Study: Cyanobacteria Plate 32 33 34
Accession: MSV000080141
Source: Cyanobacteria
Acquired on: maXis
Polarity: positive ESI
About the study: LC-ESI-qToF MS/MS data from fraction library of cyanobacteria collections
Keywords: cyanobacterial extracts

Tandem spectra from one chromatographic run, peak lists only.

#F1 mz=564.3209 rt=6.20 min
252.0899/100.0%
188.0920/92.4%
234.0800/82.9%
387.2612/22.4%
149.0262/22.0%
564.3211/21.8%
116.0687/19.8%
314.2070/18.8%
130.0865/17.9%
235.0828/17.4%
173.1285/17.2%
189.0945/16.3%
192.0667/12.9%
121.0326/12.3%
128.0697/11.2%
326.2084/10.8%
501.3320/10.5%
171.0872/10.3%

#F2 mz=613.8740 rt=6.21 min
134.0967/100.0%
370.1766/59.2%
549.3347/51.8%
549.8364/45.1%
550.3365/29.5%
440.2780/26.1%
371.1770/25.3%
212.1625/18.7%
385.2734/15.9%
555.3237/15.6%
353.2459/13.0%
532.3360/12.0%
135.0982/11.8%
526.3198/11.6%
440.7817/11.1%
554.3212/10.2%
219.1128/10.1%
191.1174/8.9%

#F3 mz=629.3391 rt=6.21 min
425.2646/100.0%
270.1708/41.4%
426.2684/26.5%
100.1119/14.4%
271.1732/14.0%
629.3360/13.6%
246.1105/11.3%
172.1303/10.9%
313.2807/9.8%
386.2115/7.0%
385.7130/6.7%
626.3869/6.5%
427.2699/6.3%
285.1400/5.5%

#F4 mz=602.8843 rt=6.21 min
212.1652/100.0%
134.0969/99.2%
219.1132/98.3%
385.2710/85.9%
538.3433/80.3%
538.8450/45.0%
191.1185/37.2%
353.2449/31.1%
429.2920/22.9%
130.0882/19.9%
348.1916/19.3%
213.1647/18.0%
429.7942/15.8%
386.2738/15.7%
532.3386/15.0%
332.1990/14.6%
135.0999/14.3%
431.2645/14.2%

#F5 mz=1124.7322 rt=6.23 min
387.2646/100.0%
700.4634/90.7%
388.2672/40.7%
701.4664/33.3%
1124.7350/20.1%
326.2075/19.7%
310.2129/17.8%
100.1121/17.7%
130.0861/17.6%
197.1271/14.9%
738.4763/12.9%
260.1628/10.8%
569.3665/10.2%
799.5337/9.7%
702.4699/8.5%
456.2837/7.9%
328.2214/7.7%
425.2791/6.7%

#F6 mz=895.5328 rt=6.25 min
168.1015/100.0%
895.5305/79.1%
728.4388/58.3%
142.0854/57.2%
295.1492/32.3%
538.3382/32.0%
251.1563/31.7%
425.2578/29.3%
729.4423/28.2%
114.0916/25.7%
210.1473/23.5%
197.1283/22.7%
213.1073/22.7%
284.1787/21.5%
312.1761/21.1%
169.1063/18.6%
863.5019/18.1%
169.1329/18.0%

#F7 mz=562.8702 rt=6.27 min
387.2650/100.0%
314.2075/38.6%
130.0863/35.0%
388.2687/25.3%
100.1120/22.4%
173.1280/14.0%
326.2082/13.2%
197.1293/11.4%
315.2090/7.5%
425.2755/6.9%
260.1658/6.8%
232.1696/6.3%
201.1228/6.1%
169.1338/4.4%
328.2203/4.4%
389.2713/4.0%
441.3127/3.4%
413.2762/3.3%

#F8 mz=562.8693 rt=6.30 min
387.2650/100.0%
314.2070/54.5%
130.0860/39.6%
388.2664/38.6%
100.1117/36.1%
173.1275/19.8%
326.2079/18.7%
201.1228/13.6%
425.2724/13.4%
232.1672/13.3%
260.1616/12.5%
197.1271/9.3%
315.2123/7.8%
441.3037/7.7%
169.1335/7.5%
188.0921/5.8%
310.2122/5.6%
413.2768/5.5%

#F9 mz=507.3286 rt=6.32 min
507.3274/100.0%
313.2744/16.4%
331.2834/14.3%
239.2361/8.7%
127.0358/8.3%
109.0992/6.2%
314.2719/6.1%
191.0201/4.5%
332.2859/4.4%

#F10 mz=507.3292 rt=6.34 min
507.3300/100.0%
313.2741/14.8%
331.2818/10.8%
215.0884/9.0%
421.2184/6.2%
314.2729/4.0%
142.0624/3.9%
239.2327/3.8%
127.0359/3.7%
505.3118/3.7%
491.3243/3.5%

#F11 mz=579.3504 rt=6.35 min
579.3522/100.0%
357.3046/9.6%
387.2665/8.8%
133.0827/6.4%
163.0783/5.5%
177.1100/5.0%

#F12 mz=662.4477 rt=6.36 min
662.4482/100.0%
233.1891/18.3%
277.2154/15.6%
234.1939/12.9%
133.0854/11.2%
559.3840/10.4%
121.0631/8.3%
278.2142/6.6%
147.0797/6.2%
209.1168/6.0%
177.1120/5.5%
329.2134/4.8%
165.0927/4.8%
541.3585/4.6%
560.3803/4.3%
211.1326/3.4%

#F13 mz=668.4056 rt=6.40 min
668.4061/100.0%
107.0867/8.7%
214.1460/8.5%

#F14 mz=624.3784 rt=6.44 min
624.3769/100.0%
622.0307/39.5%
497.1381/19.5%
622.3610/14.1%
499.1219/14.0%
498.1301/12.7%
313.2701/10.0%
212.0333/9.6%
357.1008/9.4%
479.1243/8.7%
172.0796/8.4%
129.0556/8.4%
314.2809/8.2%
311.2563/7.6%
526.4294/7.6%
213.0299/6.9%
621.2368/6.4%
258.0477/6.0%

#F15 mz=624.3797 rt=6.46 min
624.3761/100.0%
622.0300/33.6%
497.1325/15.5%
212.0301/15.1%
313.2717/12.2%
357.1037/11.5%
311.1003/11.2%
109.1012/9.2%
441.3267/8.9%
540.0038/7.3%
620.4384/5.7%
133.0870/5.4%

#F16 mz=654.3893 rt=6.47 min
654.3885/100.0%
615.2229/14.3%
651.4516/13.4%
271.1674/12.5%
149.1302/10.7%
652.1918/8.3%
157.1006/6.5%
227.0909/6.3%
227.1236/6.2%

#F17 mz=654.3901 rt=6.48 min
654.3878/100.0%
259.1624/11.5%
463.3079/11.0%
652.3815/10.1%
607.3846/9.0%
114.0553/8.9%
147.1155/8.2%
155.0667/8.2%

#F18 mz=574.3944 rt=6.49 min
574.3932/100.0%
165.0932/10.3%
471.3324/8.6%
387.2633/8.1%
233.1909/7.9%
100.1115/7.6%
359.2073/7.4%
121.0651/5.7%
147.0796/5.4%
278.2180/5.4%
234.1961/5.3%
277.2147/5.3%
134.0907/5.0%
166.0892/4.6%
472.3291/4.3%
360.2075/3.6%
191.1000/3.4%
357.2006/3.0%

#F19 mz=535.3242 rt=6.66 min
535.3245/100.0%
265.2517/5.5%
519.3611/5.3%
357.3002/4.2%
339.2940/3.5%
435.3341/2.5%
417.3327/2.4%
473.3601/2.2%
340.2884/2.2%
322.1857/2.1%
520.3702/1.7%
532.3779/1.7%
276.1768/1.6%
474.3611/1.6%
199.0941/1.6%
290.1953/1.6%
329.1555/1.6%
266.1510/1.5%

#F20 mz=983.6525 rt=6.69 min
983.6547/100.0%
142.0820/8.1%
856.5738/7.1%
173.0303/5.7%

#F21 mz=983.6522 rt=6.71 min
983.6517/100.0%

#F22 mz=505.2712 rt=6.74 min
505.2730/100.0%
323.1045/26.5%
153.0497/6.6%
107.0830/6.4%
324.1089/6.0%
291.0838/5.7%
137.0667/5.6%
289.1197/5.6%
321.2507/5.3%
115.0755/3.9%
145.1032/3.7%
325.0980/3.7%
322.1915/3.6%
502.2495/3.5%

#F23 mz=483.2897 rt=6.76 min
187.0427/100.0%
269.0949/24.1%
451.2622/13.1%
369.2096/12.4%
188.0462/12.4%
235.1085/12.2%
127.0227/11.1%
483.2867/9.3%
121.0287/9.2%
169.0322/7.5%
155.0166/6.9%
370.2112/6.5%
452.2650/5.2%
189.0420/4.1%
156.0180/3.3%

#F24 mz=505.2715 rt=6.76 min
505.2711/100.0%
323.1052/31.6%
324.1078/6.8%
163.0437/4.9%
214.1302/4.9%
325.0980/4.5%
275.1035/4.4%
137.0716/4.2%
188.0562/3.4%
339.1747/3.3%
289.1147/3.0%
291.0762/2.8%

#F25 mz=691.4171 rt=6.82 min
238.1799/100.0%
184.1324/97.9%
256.1901/71.5%
688.3945/55.3%
484.3262/54.1%
224.1707/50.6%
111.0818/48.8%
688.4675/45.3%
483.3194/40.3%
143.0807/34.4%
313.2179/34.4%
242.1795/32.6%
147.0800/32.3%
153.0874/31.2%
314.1935/30.0%
440.3199/27.9%
182.1527/27.1%
313.2669/25.6%

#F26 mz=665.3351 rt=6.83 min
665.3333/100.0%
549.2836/32.3%
550.2866/13.5%
295.0865/13.0%
551.2935/11.0%
354.1635/7.2%
233.0732/7.1%
168.1416/7.0%
313.2738/6.9%
251.1605/5.6%
211.0906/5.3%
663.3415/5.2%
436.2103/4.9%

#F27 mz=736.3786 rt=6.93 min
532.3055/100.0%
164.0741/84.4%
405.2054/40.6%
533.3063/30.2%
406.2054/13.7%
292.1208/12.8%
717.4596/9.3%
377.2091/9.2%
165.0758/9.0%
534.3115/8.3%
405.1640/8.0%
166.0687/6.0%
407.2041/5.8%
700.2031/5.7%
316.2000/5.4%
135.1207/3.7%
533.3915/3.7%

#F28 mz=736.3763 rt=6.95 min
164.0743/100.0%
532.3077/84.2%
405.2056/34.9%
533.3055/21.2%
165.0748/14.5%
406.2070/13.3%
377.2130/12.9%
292.1220/9.0%
187.1182/8.6%
313.2756/7.9%
534.3095/7.4%
717.4698/7.4%
166.0678/6.7%
195.1360/6.5%
493.2697/5.8%
123.0842/5.5%
378.2180/5.2%
117.0726/5.0%

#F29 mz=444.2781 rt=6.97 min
187.0422/100.0%
369.2100/21.3%
444.2779/15.7%
188.0446/11.0%
169.0337/10.5%
196.0967/8.7%
370.2102/6.9%
212.0698/6.8%
313.2703/6.5%
230.0838/6.5%
155.0171/6.3%
125.0607/6.2%
262.1122/6.1%
189.0398/5.8%
99.0278/5.2%
109.0604/5.2%
127.0200/5.0%
314.2741/4.4%

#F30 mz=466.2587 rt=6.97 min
466.2590/100.0%
215.0905/5.3%

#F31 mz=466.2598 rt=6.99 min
466.2589/100.0%
284.0919/9.2%
285.0918/5.2%
449.2549/3.7%
168.1034/3.6%

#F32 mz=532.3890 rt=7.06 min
532.3881/100.0%
349.1852/5.8%
498.3465/3.9%
497.3410/3.9%
175.1304/3.6%

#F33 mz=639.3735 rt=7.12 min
639.3716/100.0%
497.3080/14.2%
439.2809/10.5%
438.3215/10.4%
636.3797/10.1%
623.3836/9.0%
313.2773/8.9%
151.1471/8.7%
257.2459/8.7%
439.3302/8.5%
105.0703/7.8%
314.2746/7.2%
239.2412/6.2%
307.2290/5.7%
637.4012/5.7%

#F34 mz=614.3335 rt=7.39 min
614.3323/100.0%
550.3344/39.6%
551.3376/11.6%
491.2995/9.2%
396.3703/4.8%
210.0727/3.8%
381.2615/3.7%
194.0775/3.2%
193.0691/2.6%
552.3374/2.6%
238.0659/2.5%
395.3632/2.4%
192.0611/2.3%
136.0365/2.2%
368.1294/2.2%
182.0421/2.1%
171.0895/2.0%
121.0246/1.9%

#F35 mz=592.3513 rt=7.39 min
188.0922/100.0%
234.0794/90.0%
252.0898/67.6%
592.3519/17.9%
149.0276/15.5%
235.0807/13.2%
528.3503/11.1%
253.0944/8.3%
220.0631/7.8%
192.0709/7.8%
304.1367/7.8%
128.0708/6.7%
121.0330/6.7%
574.3436/6.6%
116.0694/6.5%
529.3542/6.4%
140.0704/6.2%
189.0945/5.8%

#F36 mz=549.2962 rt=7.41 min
549.2967/100.0%
307.1107/37.4%
489.2766/31.0%
275.1360/20.0%
171.0476/16.1%
490.2829/11.0%
308.1107/5.9%
137.0620/5.3%
293.2850/4.2%
273.1230/4.1%
276.1403/4.0%
309.1036/3.9%
461.2320/3.8%
533.2722/3.8%
508.2794/3.6%
275.0780/3.5%
333.1422/3.1%
161.1349/2.9%

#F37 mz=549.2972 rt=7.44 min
549.2983/100.0%
489.2776/41.7%
307.1104/40.5%
275.1385/15.8%
308.1116/14.4%
171.0501/8.3%
491.2768/8.1%
490.2780/8.1%
111.0269/5.5%
173.0469/5.3%
172.0535/4.8%
273.1210/4.3%
275.0819/4.2%
240.0863/4.2%
547.3558/4.0%
276.1385/3.5%
163.0467/3.5%
235.1437/2.8%

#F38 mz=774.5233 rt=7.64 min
774.5233/100.0%
713.4014/6.8%
491.2690/6.4%
754.5469/5.6%
149.0942/5.3%
107.0840/4.9%
198.9659/4.8%
157.1024/4.7%
605.3287/4.7%
577.2898/4.4%
693.2404/4.0%
563.2883/3.9%
214.1781/3.9%
632.3523/3.8%
631.3366/3.7%
287.1649/3.6%
564.2770/3.5%
771.4937/3.5%

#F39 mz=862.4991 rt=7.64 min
862.5016/100.0%
860.4782/34.6%
858.5575/20.0%
859.4815/15.1%
333.2394/13.7%
691.1629/10.6%

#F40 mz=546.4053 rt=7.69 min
546.4043/100.0%
349.1855/5.2%
147.0763/4.5%
415.2699/3.5%
544.4215/3.0%
544.3716/2.9%

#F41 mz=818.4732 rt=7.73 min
818.4756/100.0%
313.2740/22.2%
814.5156/20.0%
497.2998/12.7%
143.0876/10.7%
149.0591/10.4%
311.2464/9.9%
345.1628/9.1%
314.2779/8.9%
271.1654/8.5%
159.1215/7.5%
601.4410/7.4%
495.2898/6.7%
150.0655/6.7%
425.3265/6.7%
145.1098/5.6%
585.4553/5.5%
815.5999/5.3%

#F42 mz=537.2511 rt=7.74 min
327.2009/100.0%
133.0861/15.4%
177.1104/10.7%
537.2474/10.5%
523.4285/9.2%
535.4619/7.1%
221.1398/5.3%
449.2089/4.8%
328.2092/4.4%
436.2285/4.4%
509.2571/4.3%
249.1855/3.4%

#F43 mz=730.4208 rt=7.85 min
730.4212/100.0%
726.4698/9.4%
149.0577/5.8%
313.2703/5.0%
727.4772/4.7%
271.1528/3.3%
229.1612/2.9%
553.3984/2.7%
715.4278/2.5%
150.0614/2.2%
657.3262/2.2%
321.2025/2.1%
419.2898/1.6%

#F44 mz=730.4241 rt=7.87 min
730.4240/100.0%
726.4680/11.2%
149.0586/6.7%
150.0648/5.8%
727.4734/2.6%
247.1687/2.4%
290.1093/2.2%
319.1146/2.0%
233.1902/2.0%
715.4254/1.9%
307.2188/1.8%
409.2297/1.8%
728.4709/1.6%
419.2058/1.5%
416.2354/1.5%
275.0921/1.5%
151.0744/1.5%
123.1151/1.4%

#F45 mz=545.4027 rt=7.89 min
545.4037/100.0%
329.2155/6.3%

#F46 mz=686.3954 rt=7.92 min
686.3954/100.0%
313.2754/5.3%
682.4470/5.3%
491.3664/4.8%
683.4449/4.1%
149.0592/3.8%
150.0627/3.6%
241.1593/3.5%
278.0720/3.4%
147.0774/3.0%
509.3820/2.3%
319.1124/2.2%

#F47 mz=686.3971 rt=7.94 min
686.3970/100.0%
149.0592/5.1%
682.4459/3.3%
491.3727/3.0%
683.4423/3.0%
259.0924/2.3%
150.0635/2.2%
407.1671/1.8%
684.5070/1.5%
436.2227/1.5%
347.1556/1.4%
563.3636/1.4%

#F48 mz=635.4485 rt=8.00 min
149.0596/100.0%
105.0330/16.4%
150.0633/13.0%
313.2708/11.1%
277.2180/9.6%
121.0646/9.3%
580.2712/7.5%
209.1176/5.9%
165.0920/5.8%
633.3508/5.6%
632.4378/5.2%
147.1194/5.1%

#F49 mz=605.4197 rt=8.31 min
591.2670/100.0%
559.2361/83.2%
485.2426/76.1%
531.2407/74.5%
503.2340/70.7%
521.2536/66.3%
605.4142/62.0%
314.2827/57.6%
550.2627/55.4%
305.2124/53.3%
503.2714/49.5%
515.2357/48.4%
487.2540/46.2%
475.2078/45.7%
490.2113/44.6%
549.2497/41.8%
105.0794/40.2%
517.2190/40.2%

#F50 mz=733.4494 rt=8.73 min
733.4500/100.0%
259.1312/16.2%
477.2134/12.1%
497.3059/11.8%
503.3781/10.0%
731.4036/8.8%
239.2364/8.5%
491.2816/8.3%
467.2477/8.2%
478.2169/7.1%
223.1006/6.2%
185.1187/5.8%
159.1183/5.5%

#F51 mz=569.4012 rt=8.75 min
569.4038/100.0%
567.4017/8.9%
109.0998/7.8%
310.2800/6.1%
172.0988/6.0%
133.1013/4.2%
169.1060/4.0%
142.9413/3.8%

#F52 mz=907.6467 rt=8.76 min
200.1640/100.0%
907.6440/28.8%
201.1697/15.2%
313.2748/11.1%
156.1391/9.0%
747.4967/8.1%
890.6152/7.5%
233.1920/4.8%
163.0748/4.7%
587.4696/3.0%
905.5507/3.0%

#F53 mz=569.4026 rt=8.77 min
569.4008/100.0%
273.1847/5.9%
567.3916/4.8%
317.2526/4.3%
196.1371/3.4%
337.0996/3.2%
277.2180/3.0%

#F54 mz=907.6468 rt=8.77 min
200.1649/100.0%
907.6423/28.3%
201.1687/13.1%
156.1386/4.7%
890.6191/3.9%
313.2773/3.4%
891.6215/3.4%

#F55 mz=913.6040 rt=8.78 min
913.6029/100.0%
313.2703/31.4%
201.1687/31.1%
200.1651/24.9%
909.6577/20.8%
587.4707/19.4%
314.2834/14.7%
910.6593/13.7%
147.1163/11.2%
588.4728/10.5%
731.5038/9.8%
275.1667/8.9%
135.1135/8.8%
302.2008/8.0%

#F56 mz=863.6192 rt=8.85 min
200.1650/100.0%
863.6187/26.7%
201.1665/14.6%
156.1371/7.1%
846.5935/4.1%
233.1907/3.2%
847.5972/3.2%

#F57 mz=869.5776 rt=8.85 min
869.5774/100.0%
200.1637/18.0%
201.1673/15.7%
865.6282/9.9%
866.6321/9.8%
202.1722/8.1%
864.6100/6.3%
865.9229/5.7%
865.5264/5.1%
867.5923/4.3%
127.0398/4.2%
359.2605/3.1%

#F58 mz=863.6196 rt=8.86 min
200.1648/100.0%
863.6184/18.7%
201.1684/12.7%
156.1389/6.7%
846.5897/3.1%

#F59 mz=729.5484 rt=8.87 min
729.5460/100.0%
313.2718/2.4%
726.4449/1.9%
157.1022/1.8%
149.0977/1.8%
158.1063/1.4%
458.2512/1.4%

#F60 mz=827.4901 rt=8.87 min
827.4915/100.0%
701.3876/33.3%
702.3890/12.9%
313.2723/12.5%
493.2662/11.2%
825.4868/10.2%
315.1068/9.3%
659.3411/9.3%
809.4816/8.6%
301.0879/8.3%
165.0865/8.2%
589.3006/8.2%
617.3261/8.1%
824.5255/8.0%
742.4258/7.9%
169.0484/7.7%
491.2561/7.5%
417.3408/7.3%

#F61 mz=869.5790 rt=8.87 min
869.5754/100.0%
200.1646/20.8%
865.6250/12.6%
201.1672/11.9%
867.4677/6.1%
311.2585/5.5%
866.4674/4.9%
707.4813/4.7%
831.5241/4.7%
867.6119/4.5%
455.3279/4.1%
275.1580/3.7%
107.0838/3.7%

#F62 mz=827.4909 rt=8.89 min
827.4879/100.0%
824.5455/17.0%
699.3688/14.6%
661.3589/12.9%
701.3861/12.2%
825.4796/11.5%
825.5495/11.3%
741.4184/10.8%
659.3375/10.6%
313.2729/10.6%
589.3017/9.6%
565.3002/9.5%
809.4716/8.9%
549.2613/8.9%
702.3844/8.9%
339.1873/7.6%
181.1010/7.6%
551.2958/7.5%

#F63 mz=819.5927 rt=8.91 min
200.1647/100.0%
819.5945/22.5%
201.1670/14.1%
802.5710/9.2%
313.2747/5.4%
156.1386/5.0%
585.4515/4.6%
803.5679/3.9%
171.1169/3.7%
603.4628/3.3%

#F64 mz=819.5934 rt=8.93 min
200.1647/100.0%
819.5921/21.9%
201.1675/8.7%
156.1380/5.2%
313.2726/3.9%
802.5643/3.3%

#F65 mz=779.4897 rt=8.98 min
200.1643/100.0%
779.4937/56.6%
777.4739/43.3%
201.1663/28.7%
651.3730/22.8%
759.4601/18.1%
777.5722/18.0%
255.1760/17.5%
775.5790/17.1%
776.5700/16.8%
469.2702/15.9%
465.2076/15.5%
171.1136/14.6%
311.2583/14.6%
315.1053/14.4%
677.3739/14.4%
679.3912/13.8%
313.2727/12.8%

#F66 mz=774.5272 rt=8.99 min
200.1641/100.0%
758.5398/12.1%
201.1675/7.6%
156.1385/6.9%
311.2586/6.6%
771.5044/6.0%
285.2415/5.2%
309.2386/4.9%
169.1001/4.2%
161.1338/3.9%
651.3762/3.8%
610.4340/3.7%
133.1013/3.7%
149.0955/3.5%
277.2198/3.4%
197.1345/3.4%
159.1178/3.3%
244.1926/3.2%

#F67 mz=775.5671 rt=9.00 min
200.1650/100.0%
775.5673/20.9%
201.1674/11.9%
758.5379/6.2%
156.1391/4.9%
144.1009/3.2%

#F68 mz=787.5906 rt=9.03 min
787.5914/100.0%
143.1429/1.5%
783.5301/1.4%
309.2388/1.1%
313.2714/1.0%
607.4304/1.0%
785.4778/0.9%
229.1511/0.9%
133.1018/0.9%
211.1441/0.9%
307.2241/0.9%
273.1861/0.8%
159.1145/0.8%
769.4792/0.8%
107.0837/0.8%
187.1444/0.8%
111.1169/0.8%
155.1058/0.7%

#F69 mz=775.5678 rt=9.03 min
200.1647/100.0%
775.5665/21.1%
758.5435/8.2%
201.1677/8.2%
156.1380/5.8%
759.5430/3.2%

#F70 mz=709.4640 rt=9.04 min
709.4632/100.0%
313.2716/19.0%
314.2708/5.6%
169.1029/4.9%
547.4365/4.6%
545.4164/4.5%
197.1319/4.4%
137.0989/3.2%
145.0979/2.7%
119.0869/2.6%

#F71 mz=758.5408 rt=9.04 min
200.1637/100.0%
758.5359/21.9%
201.1674/21.3%
185.1304/7.7%
559.4340/7.3%
507.2589/6.8%
251.2004/6.6%
173.1347/6.5%
161.0958/5.8%
341.2320/5.8%
121.0641/5.4%
311.2628/5.1%
560.4411/4.9%
755.4706/4.6%
285.2501/4.1%
361.2798/4.1%
756.5720/4.1%
151.0752/4.1%

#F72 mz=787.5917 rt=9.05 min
787.5916/100.0%
137.0953/0.8%
785.4782/0.8%
313.2713/0.8%
143.1420/0.6%
111.0808/0.5%
309.2415/0.5%
221.1559/0.5%
177.1238/0.5%

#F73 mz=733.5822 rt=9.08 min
200.1644/100.0%
731.5409/28.5%
714.5118/14.8%
201.1689/14.0%
715.5215/7.1%
156.1357/5.3%
147.1163/5.1%
730.5502/4.4%
285.2427/4.1%
233.1923/3.7%
395.2395/3.6%
731.4462/3.3%

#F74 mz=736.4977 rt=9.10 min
736.4977/100.0%
200.1641/11.3%
201.1671/4.9%
732.5453/3.4%
716.5154/2.3%
733.5503/1.8%
285.2408/1.7%
156.1403/1.4%
202.1702/1.0%
135.1201/0.9%
311.2543/0.9%
734.4946/0.9%
734.5482/0.8%
395.2451/0.7%
559.4400/0.7%
211.2060/0.7%
273.1861/0.7%
575.4303/0.7%
